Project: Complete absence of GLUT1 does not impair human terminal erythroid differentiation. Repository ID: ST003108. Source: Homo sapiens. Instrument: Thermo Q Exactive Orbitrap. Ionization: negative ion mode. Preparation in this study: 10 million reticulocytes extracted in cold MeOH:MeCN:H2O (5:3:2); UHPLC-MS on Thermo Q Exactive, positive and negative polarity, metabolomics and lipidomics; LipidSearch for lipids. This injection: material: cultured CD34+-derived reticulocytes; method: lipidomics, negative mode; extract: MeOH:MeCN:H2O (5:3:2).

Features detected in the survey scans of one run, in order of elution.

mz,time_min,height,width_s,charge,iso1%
787.5707,3.07,5.4e4,8,-,-
391.3054,3.07,4.7e4,27,-,-
789.5859,3.07,2.8e4,3,-,-
597.4537,3.09,1.2e5,3,-,-
762.5086,3.09,9.4e4,7,1,39
907.5347,3.09,9.3e4,3,1,53
820.6044,3.09,5.8e4,5,-,-
391.3172,3.09,5.8e4,15,-,-
942.6050,3.09,5.5e4,5,-,-
830.5906,3.09,5.1e4,5,-,-
883.5901,3.09,5.0e4,13,-,-
849.6041,3.09,3.3e4,6,-,-
195.1383,3.09,3.1e4,5,-,-
127.0500,3.09,2.9e4,61,-,-
187.1332,3.09,2.7e4,6,-,-
156.9897,3.09,2.4e4,11,-,-
224.0270,3.10,2.1e5,4,-,-
961.6050,3.10,1.7e5,2,-,-
749.5448,3.10,1.2e5,2,-,-
240.0581,3.10,9.7e4,3,-,-
869.5346,3.10,9.1e4,4,1,60
786.5646,3.10,6.1e4,5,-,-
844.6069,3.10,5.4e4,9,-,-
741.5281,3.10,4.9e4,7,-,-
840.5759,3.10,4.5e4,6,1,50
1158.1693,3.10,2.8e4,9,-,-
757.5514,3.11,1.3e5,5,-,-
250.1446,3.11,1.3e5,4,-,-
629.4793,3.11,1.3e5,3,-,-
537.4885,3.11,5.7e4,5,-,-
693.4507,3.11,3.6e4,2,-,-
168.9884,3.11,3.5e4,34,-,-
227.1285,3.11,3.1e4,15,-,-
806.5330,3.11,2.3e4,5,-,-
985.6045,3.12,1.8e5,3,1,67
461.3636,3.12,1.5e5,3,-,-
863.5762,3.12,1.2e5,5,1,56
775.5610,3.12,1.1e5,4,-,-
1048.5997,3.12,9.3e4,3,1,71
759.4992,3.12,7.7e4,4,-,-
1020.7132,3.12,6.4e4,3,1,61
1125.6883,3.13,1.4e5,3,1,75
432.3604,3.13,6.7e4,3,-,-
912.4986,3.13,2.8e4,3,-,-
159.1016,3.13,2.7e4,28,-,-
243.1237,3.13,2.6e4,14,-,-
221.1542,3.13,2.2e4,8,-,-
507.4781,3.14,1.9e5,5,1,38
363.3268,3.14,1.1e5,2,-,-
955.5954,3.14,1.1e5,2,1,84
893.4924,3.14,9.9e4,3,-,-
925.4556,3.14,8.1e4,3,1,67
1113.6867,3.14,6.8e4,3,1,94
1111.6710,3.14,4.9e4,2,-,-
1176.6844,3.14,3.9e4,2,-,-
521.4938,3.14,3.6e4,5,-,-
866.4713,3.14,2.5e4,2,-,-
871.5436,3.15,1.5e5,4,1,48
886.6181,3.15,1.3e5,6,1,44
758.5336,3.15,1.3e5,9,-,-
1483.0498,3.15,8.7e4,2,1,113
885.6049,3.15,5.6e4,8,-,-
924.4526,3.15,5.5e4,4,-,-
299.1500,3.15,2.5e4,3,-,-
449.2943,3.16,1.1e5,32,1,42
329.2331,3.16,8.2e4,4,-,-
288.9951,3.16,2.9e4,14,-,-
357.1919,3.16,2.5e4,3,-,-
776.5675,3.17,5.8e4,7,-,-
719.4637,3.17,5.6e4,9,-,-
327.2176,3.17,3.1e4,4,-,-
876.1461,3.17,2.9e4,14,-,-
239.0952,3.17,2.8e4,4,-,-
884.6019,3.19,1.1e5,13,-,-
768.5180,3.19,5.3e4,3,-,-
1270.7608,3.20,2.0e5,4,-,-
671.4666,3.20,1.9e5,5,1,46
240.0583,3.20,1.7e5,4,-,-
742.5387,3.20,1.6e5,6,1,34
241.0561,3.20,1.4e5,3,-,-
536.3808,3.20,8.7e4,16,-,-
792.5170,3.20,4.9e4,7,-,-
163.0866,3.20,3.8e4,5,-,-
197.1287,3.20,3.1e4,10,-,-
911.5635,3.21,2.0e5,4,1,92
723.5238,3.21,1.6e5,3,1,43
136.8903,3.21,1.5e5,7,-,-
367.3579,3.21,1.4e5,4,-,-
779.5938,3.21,1.0e5,4,1,68
721.4787,3.21,9.8e4,4,1,62
783.5373,3.21,9.3e4,7,-,-
1109.6969,3.21,7.4e4,3,-,-
615.3607,3.21,7.3e4,10,-,-
539.3256,3.21,6.8e4,10,-,-
327.2539,3.21,5.8e4,9,-,-
135.8934,3.21,5.4e4,5,-,-
1026.1638,3.21,5.3e4,15,-,-
523.5096,3.21,4.7e4,4,-,-
635.5622,3.21,4.5e4,4,-,-
315.1449,3.21,4.3e4,4,-,-
241.1442,3.21,4.0e4,13,-,-
339.1998,3.21,3.9e4,7,-,-
473.2817,3.21,3.3e4,3,-,-
908.4997,3.22,1.7e5,3,1,50
892.5175,3.22,1.5e5,4,1,62
648.4955,3.22,1.4e5,3,-,-
202.8849,3.22,1.2e5,3,-,-
868.4856,3.22,1.1e5,3,-,-
873.4580,3.22,1.0e5,3,-,-
874.5631,3.22,8.9e4,5,-,-
371.0657,3.22,8.1e4,7,-,-
229.1440,3.22,5.8e4,14,-,-
226.9941,3.22,5.3e4,18,-,-
226.1445,3.22,4.1e4,63,-,-
306.1347,3.22,3.5e4,7,-,-
697.4816,3.24,1.5e5,6,1,46
183.1381,3.24,3.7e4,8,-,-
215.0093,3.24,3.5e4,45,-,-
850.5623,3.24,1.9e5,8,1,51
579.5356,3.24,1.1e5,8,-,-
920.5683,3.24,1.0e5,3,-,-
431.2285,3.24,3.3e4,5,-,-
772.5491,3.26,1.3e5,4,-,-
357.1919,3.26,5.8e4,19,-,-
453.3947,3.28,1.7e5,6,-,-
673.4812,3.28,1.5e5,5,-,-
913.5805,3.28,1.4e5,5,-,-
519.3903,3.28,1.1e5,27,1,40
834.5867,3.28,7.9e4,3,-,-
784.5485,3.28,6.3e4,15,-,-
223.1334,3.28,4.0e4,15,-,-
872.5683,3.29,1.3e5,4,-,-
299.0263,3.29,6.2e4,12,-,-
146.9646,3.29,5.3e4,7,-,-
290.9688,3.31,1.7e5,22,-,-
940.5401,3.31,1.5e5,3,-,-
365.1638,3.31,1.4e5,18,-,-
267.0654,3.31,1.3e5,13,-,-
173.0446,3.31,1.2e5,20,-,-
208.9495,3.31,1.2e5,13,-,-
744.1407,3.31,1.1e5,16,-,-
165.0182,3.31,1.0e5,14,-,-
614.3584,3.31,9.4e4,27,-,-
273.1344,3.31,8.3e4,24,-,-
699.4970,3.31,8.1e4,8,-,-
315.1811,3.31,6.6e4,14,-,-
184.0972,3.31,6.6e4,98,-,-
271.1190,3.31,4.8e4,90,-,-
625.3991,3.31,4.8e4,13,-,-
271.2277,3.31,4.7e4,19,-,-
889.7000,3.33,1.3e5,5,-,-
170.1175,3.33,1.2e5,18,-,-
215.0921,3.33,8.2e4,97,-,-
467.4104,3.33,8.0e4,8,-,-
1025.1632,3.33,6.7e4,24,1,79
243.1597,3.33,5.6e4,12,-,-
948.5933,3.35,1.5e5,5,-,-
743.1396,3.35,1.3e5,9,-,-
887.6840,3.35,1.0e5,9,-,-
166.0393,3.35,9.6e4,18,-,-
167.0366,3.35,7.0e4,7,-,-
257.1393,3.35,5.2e4,29,-,-
285.2709,3.35,3.6e4,10,-,-
230.1394,3.37,1.8e5,116,-,-
409.4049,3.37,9.8e4,5,-,-
183.1130,3.37,7.0e4,11,-,-
182.0816,3.37,5.0e4,51,-,-
591.5719,3.39,2.0e5,5,-,-
814.5951,3.39,1.4e5,6,-,-
481.4260,3.39,1.0e5,14,-,-
306.2007,3.39,9.7e4,19,-,-
966.1969,3.39,8.3e4,25,1,81
269.1507,3.39,6.1e4,70,-,-
299.1862,3.39,5.6e4,13,-,-
303.2329,3.42,1.1e5,12,-,-
312.0055,3.42,6.1e4,15,-,-
224.0315,3.42,6.1e4,10,-,-
285.9997,3.42,4.8e4,6,-,-
365.2183,3.44,1.6e5,23,-,-
836.5827,3.44,1.1e5,9,-,-
536.4064,3.44,9.0e4,17,-,-
817.6155,3.44,6.9e4,5,-,-
315.1450,3.44,5.8e4,9,-,-
243.1237,3.44,4.4e4,17,-,-
883.6200,3.46,1.5e5,8,-,-
866.6286,3.46,1.4e5,5,-,-
934.6165,3.46,1.2e5,8,-,-
325.0784,3.46,6.6e4,8,-,-
185.0812,3.46,5.4e4,102,-,-
299.1500,3.46,4.3e4,16,-,-
451.4518,3.48,1.2e5,4,-,-
605.4459,3.48,9.4e4,15,-,-
150.0661,3.48,6.0e4,7,-,-
283.1663,3.48,5.7e4,122,-,-
339.2904,3.48,5.7e4,12,-,-
317.1607,3.48,5.2e4,76,-,-
169.0973,3.48,5.1e4,12,-,-
835.5237,3.49,1.9e5,4,-,-
927.5070,3.49,1.4e5,4,-,-
884.6324,3.49,1.4e5,6,-,-
